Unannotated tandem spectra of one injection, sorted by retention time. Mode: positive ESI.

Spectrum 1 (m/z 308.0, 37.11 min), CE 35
mz,intensity
174.9,16
176.9,27
180.0,5
201.9,34
208.0,9
209.0,16
222.8,3
223.0,4
237.9,4
244.0,96
245.0,36
265.8,70
266.9,6
280.0,100
280.9,17

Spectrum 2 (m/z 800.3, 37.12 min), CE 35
mz,intensity
271.0,7
291.1,16
311.1,11
323.0,25
325.0,7
341.0,100
357.0,6
388.9,8
406.9,14
424.6,10
424.9,11
588.6,6
589.0,14
606.5,9
606.7,8
754.8,6
760.7,7
764.8,10

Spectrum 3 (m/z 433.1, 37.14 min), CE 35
mz,intensity
287.0,100
288.0,13

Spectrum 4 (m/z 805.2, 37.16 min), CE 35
mz,intensity
403.0,10
585.2,66
586.1,25
629.1,73
630.1,24
719.1,6
761.1,100
762.1,39
786.0,3

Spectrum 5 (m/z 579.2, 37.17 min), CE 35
mz,intensity
287.0,8
432.9,100
433.9,7

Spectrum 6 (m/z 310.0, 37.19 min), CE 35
mz,intensity
174.9,5
177.0,27
201.8,12
203.9,17
208.0,6
209.0,10
209.9,7
239.9,5
243.9,27
244.9,19
245.9,53
246.9,12
266.9,6
267.8,57
268.9,7
281.0,11
281.9,100
282.9,11

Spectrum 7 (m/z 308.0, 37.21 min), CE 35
mz,intensity
174.9,13
177.0,19
179.9,5
195.0,3
201.9,42
202.7,4
207.9,8
209.0,11
243.9,99
244.9,31
246.0,6
265.8,69
266.7,7
266.9,8
279.9,100
280.9,11
288.8,3

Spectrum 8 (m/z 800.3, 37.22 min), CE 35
mz,intensity
271.1,9
291.1,17
311.0,7
323.1,27
325.0,11
341.0,100
406.8,13
407.1,10
424.7,18
588.8,9
589.0,13
606.6,13
621.1,7
708.1,7
754.9,14
764.9,7
776.4,9
786.8,8

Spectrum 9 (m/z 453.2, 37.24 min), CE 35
mz,intensity
185.0,3
247.0,5
291.0,100
292.1,14

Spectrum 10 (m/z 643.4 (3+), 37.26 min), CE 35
mz,intensity
513.0,57
586.7,28
587.0,22
587.2,20
599.0,23
603.3,39
603.7,26
627.0,28
773.3,100
773.9,92
774.3,57
822.8,51
823.2,44
823.5,50
823.8,25
879.4,69
879.8,80
880.4,41

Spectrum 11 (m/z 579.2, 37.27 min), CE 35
mz,intensity
263.0,6
286.9,8
432.9,100
433.9,7

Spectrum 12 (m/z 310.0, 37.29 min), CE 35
mz,intensity
174.8,5
177.0,25
178.1,8
180.0,5
201.9,16
203.9,25
209.0,10
210.0,6
244.0,35
244.9,24
245.9,67
246.9,21
266.7,9
267.8,61
268.8,8
280.9,15
281.9,100
282.9,16

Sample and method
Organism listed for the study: Lotus japonicus
Instrument: LTQ-FT (Thermo Fisher Scientific)
Run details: organism: Lotus japonicus; ecotype: B-129; tissue: leaf
Data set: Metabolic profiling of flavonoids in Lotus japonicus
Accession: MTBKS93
